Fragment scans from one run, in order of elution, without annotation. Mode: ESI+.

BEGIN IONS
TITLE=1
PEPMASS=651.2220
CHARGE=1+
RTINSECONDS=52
70.005 4
70.065 5
129.102 5
152.057 5
188.071 7
217.065 6
261.055 100
262.056 6
279.065 33
402.114 6
430.108 7
447.134 64
448.131 6
500.507 4
END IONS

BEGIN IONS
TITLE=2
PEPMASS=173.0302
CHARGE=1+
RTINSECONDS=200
86.097 3
99.003 9
107.951 4
122.019 58
125.962 5
130.040 4
130.967 5
132.004 18
148.977 17
150.014 100
END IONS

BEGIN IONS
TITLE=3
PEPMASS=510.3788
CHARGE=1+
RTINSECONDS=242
102.091 100
140.068 12
492.281 5
510.379 94
END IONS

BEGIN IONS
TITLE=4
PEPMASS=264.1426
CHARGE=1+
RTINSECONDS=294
56.965 6
169.070 8
170.078 8
183.086 8
205.106 13
206.114 16
214.112 26
215.120 25
223.117 52
224.125 100
232.122 68
233.130 46
241.128 36
242.135 19
END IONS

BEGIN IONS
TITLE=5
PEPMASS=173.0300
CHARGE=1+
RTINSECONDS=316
86.097 6
99.003 10
107.951 3
122.019 57
125.961 4
130.039 6
130.966 6
132.004 18
148.977 13
149.941 5
150.014 100
END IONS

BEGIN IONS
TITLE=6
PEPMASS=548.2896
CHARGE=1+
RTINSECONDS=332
60.045 7
443.247 12
461.258 25
489.254 19
507.264 35
508.266 9
525.275 100
526.278 14
543.284 4
END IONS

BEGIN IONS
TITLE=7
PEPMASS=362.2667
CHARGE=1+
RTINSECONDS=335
90.977 48
142.184 1
158.964 21
226.952 8
266.892 4
360.196 2
362.267 100
END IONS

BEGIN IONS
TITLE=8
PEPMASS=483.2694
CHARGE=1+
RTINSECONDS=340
90.977 43
369.278 11
437.264 100
438.269 14
443.276 18
END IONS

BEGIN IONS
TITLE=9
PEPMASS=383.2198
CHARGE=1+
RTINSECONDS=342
84.081 29
130.087 6
365.209 22
383.220 100
END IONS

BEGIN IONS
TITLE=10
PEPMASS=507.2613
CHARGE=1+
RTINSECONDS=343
145.906 5
180.911 6
184.075 6
411.222 39
429.232 52
447.242 26
507.262 100
END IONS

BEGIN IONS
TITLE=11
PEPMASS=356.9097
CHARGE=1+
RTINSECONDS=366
90.977 100
220.935 57
288.922 21
END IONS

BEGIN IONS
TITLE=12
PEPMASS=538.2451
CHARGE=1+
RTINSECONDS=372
154.942 11
172.952 27
190.963 7
197.984 11
210.968 20
215.995 6
228.979 19
393.173 6
431.188 8
449.198 100
450.200 10
467.208 14
492.240 51
493.245 7
END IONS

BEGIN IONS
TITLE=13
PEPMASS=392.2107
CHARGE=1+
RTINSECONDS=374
57.070 3
149.023 26
150.027 6
307.194 14
325.205 50
326.209 5
333.174 6
343.218 5
351.185 76
352.187 8
369.195 100
370.198 11
387.206 4
392.212 5
END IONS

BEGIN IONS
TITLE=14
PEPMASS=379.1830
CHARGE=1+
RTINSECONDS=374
113.000 11
126.878 6
169.027 28
223.835 6
299.340 5
351.270 5
379.183 100
END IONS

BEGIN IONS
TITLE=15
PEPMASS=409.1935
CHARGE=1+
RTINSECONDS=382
62.982 7
323.197 11
341.207 100
342.210 9
END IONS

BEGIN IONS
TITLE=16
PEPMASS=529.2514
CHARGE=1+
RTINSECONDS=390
62.061 4
198.974 100
313.273 4
392.880 5
437.205 94
438.208 4
529.251 35
END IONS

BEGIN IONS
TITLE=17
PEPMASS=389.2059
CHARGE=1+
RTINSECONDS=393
59.591 3
62.982 12
90.977 6
101.147 3
103.681 4
104.373 3
222.724 3
389.207 100
END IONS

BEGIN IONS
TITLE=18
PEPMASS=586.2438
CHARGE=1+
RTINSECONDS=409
82.088 4
176.924 7
194.935 17
232.951 18
250.961 24
263.954 9
332.996 5
340.422 5
499.212 100
500.214 6
556.233 6
586.242 19
END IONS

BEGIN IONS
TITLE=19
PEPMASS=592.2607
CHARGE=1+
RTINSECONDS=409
62.982 24
98.854 5
134.067 5
164.930 56
166.948 6
198.974 64
220.957 49
238.967 19
401.990 5
465.235 45
466.233 7
505.229 100
506.232 21
592.261 46
END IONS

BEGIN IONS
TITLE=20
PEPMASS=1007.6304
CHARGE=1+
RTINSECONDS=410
57.070 4
62.060 20
71.086 3
88.039 5
106.050 3
155.010 8
310.309 7
341.306 100
342.309 8
421.272 7
464.314 17
465.236 4
482.325 18
526.289 5
END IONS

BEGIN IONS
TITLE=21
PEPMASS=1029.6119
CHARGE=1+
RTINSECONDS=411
104.107 48
120.966 13
195.002 9
207.998 17
341.305 44
443.256 38
461.264 100
462.265 6
465.234 15
504.307 54
546.353 6
547.357 6
548.295 48
549.299 6
END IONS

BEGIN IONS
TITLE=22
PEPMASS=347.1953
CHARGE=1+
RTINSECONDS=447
65.060 3
80.948 19
90.977 15
108.048 3
108.116 3
120.841 3
123.909 3
214.984 4
347.197 100
END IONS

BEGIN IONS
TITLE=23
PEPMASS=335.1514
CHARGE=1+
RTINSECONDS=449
90.977 33
155.001 19
157.017 11
167.000 11
169.017 22
174.990 55
185.011 23
189.006 100
203.021 37
209.011 11
223.027 18
225.043 53
279.089 21
335.151 11
END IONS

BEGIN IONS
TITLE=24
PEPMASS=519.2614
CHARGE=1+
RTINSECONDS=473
58.505 2
60.498 2
74.757 2
89.294 2
104.107 5
121.489 2
194.658 2
363.172 10
519.261 100
END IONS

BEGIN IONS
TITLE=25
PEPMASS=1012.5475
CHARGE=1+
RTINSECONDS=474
64.937 5
78.027 6
86.097 29
104.977 5
146.982 100
172.890 6
241.918 5
326.212 7
581.852 7
625.519 9
808.573 11
END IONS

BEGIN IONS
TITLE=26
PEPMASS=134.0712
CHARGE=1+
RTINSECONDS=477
71.029 11
86.097 4
87.100 11
89.002 18
90.001 100
91.001 36
98.007 12
99.006 82
100.006 31
101.011 11
102.091 5
119.957 27
121.957 12
134.071 93
END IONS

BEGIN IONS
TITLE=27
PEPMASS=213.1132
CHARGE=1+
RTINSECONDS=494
62.055 3
88.076 45
108.034 4
149.941 5
213.114 100
END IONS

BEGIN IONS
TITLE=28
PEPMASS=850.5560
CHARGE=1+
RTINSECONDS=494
71.086 5
86.097 37
125.000 10
146.982 43
184.074 100
185.076 3
720.262 4
END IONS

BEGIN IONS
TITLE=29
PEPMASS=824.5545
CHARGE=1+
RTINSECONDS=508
86.097 27
125.000 4
146.982 17
162.956 9
184.073 100
END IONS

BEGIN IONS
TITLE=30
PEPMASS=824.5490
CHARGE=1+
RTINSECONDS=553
86.097 20
125.000 4
146.982 10
184.074 100
756.557 10
END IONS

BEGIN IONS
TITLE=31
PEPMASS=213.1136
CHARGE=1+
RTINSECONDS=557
60.972 3
88.076 13
213.114 100
END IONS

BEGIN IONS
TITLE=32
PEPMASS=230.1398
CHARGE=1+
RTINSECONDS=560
78.931 5
90.977 6
118.950 20
119.957 8
120.965 11
121.973 46
136.961 5
147.951 7
148.088 27
165.963 57
183.974 7
184.889 38
188.979 8
230.140 100
END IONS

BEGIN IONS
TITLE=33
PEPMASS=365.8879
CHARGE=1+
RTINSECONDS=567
62.982 19
90.977 10
129.988 100
157.120 4
190.010 5
219.929 4
242.996 4
252.276 6
290.041 4
END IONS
